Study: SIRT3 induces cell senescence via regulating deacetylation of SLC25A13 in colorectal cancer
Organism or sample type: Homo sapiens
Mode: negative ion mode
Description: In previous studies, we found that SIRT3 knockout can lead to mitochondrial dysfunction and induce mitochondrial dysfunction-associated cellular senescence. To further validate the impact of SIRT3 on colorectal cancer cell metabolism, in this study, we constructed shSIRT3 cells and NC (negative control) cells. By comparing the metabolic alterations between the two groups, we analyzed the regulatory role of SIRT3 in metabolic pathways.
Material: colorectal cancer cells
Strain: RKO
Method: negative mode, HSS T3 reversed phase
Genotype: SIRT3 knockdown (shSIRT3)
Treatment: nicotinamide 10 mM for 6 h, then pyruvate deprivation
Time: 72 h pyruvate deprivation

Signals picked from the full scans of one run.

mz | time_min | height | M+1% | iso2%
177.077 | 13.22 | 1.9e5 | - | -
176.045 | 13.22 | 1.8e5 | - | -
221.081 | 13.22 | 1.7e5 | - | -
154.013 | 13.22 | 1.7e5 | - | -
204.087 | 13.22 | 1.7e5 | - | -
201.076 | 13.22 | 1.7e5 | - | -
156.055 | 13.22 | 1.6e5 | - | -
135.893 | 13.22 | 1.6e5 | - | -
221.066 | 13.22 | 1.5e5 | - | -
692.617 | 13.24 | 1.5e6 | 50 | -
353.199 | 13.24 | 1.4e6 | - | -
85.002 | 13.24 | 1.4e6 | - | -
285.206 | 13.24 | 1.3e6 | - | -
324.217 | 13.24 | 1.2e6 | 17 | -
314.215 | 13.24 | 1.1e6 | 28 | -
312.217 | 13.24 | 8.2e5 | - | -
283.190 | 13.24 | 7.2e5 | - | -
171.101 | 13.24 | 7.1e5 | - | -
310.201 | 13.24 | 6.8e5 | - | -
365.230 | 13.24 | 6.3e5 | - | -
158.071 | 13.24 | 6.1e5 | - | -
338.232 | 13.24 | 4.6e5 | - | -
199.096 | 13.24 | 4.3e5 | - | -
267.195 | 13.24 | 4.1e5 | - | -
284.222 | 13.24 | 4.0e5 | - | -
202.072 | 13.24 | 3.3e5 | - | -
318.254 | 13.24 | 3.1e5 | - | -
130.927 | 13.24 | 2.9e5 | - | -
239.104 | 13.24 | 2.8e5 | - | -
369.136 | 13.24 | 2.7e5 | - | -
97.929 | 13.24 | 2.5e5 | - | -
161.081 | 13.24 | 2.5e5 | - | -
98.947 | 13.24 | 2.4e5 | - | -
119.023 | 13.24 | 2.1e5 | - | -
188.092 | 13.24 | 2.1e5 | - | -
214.072 | 13.24 | 2.1e5 | - | -
160.050 | 13.24 | 2.0e5 | - | -
241.083 | 13.24 | 1.8e5 | - | -
162.029 | 13.24 | 1.7e5 | - | -
134.920 | 13.24 | 1.7e5 | - | -
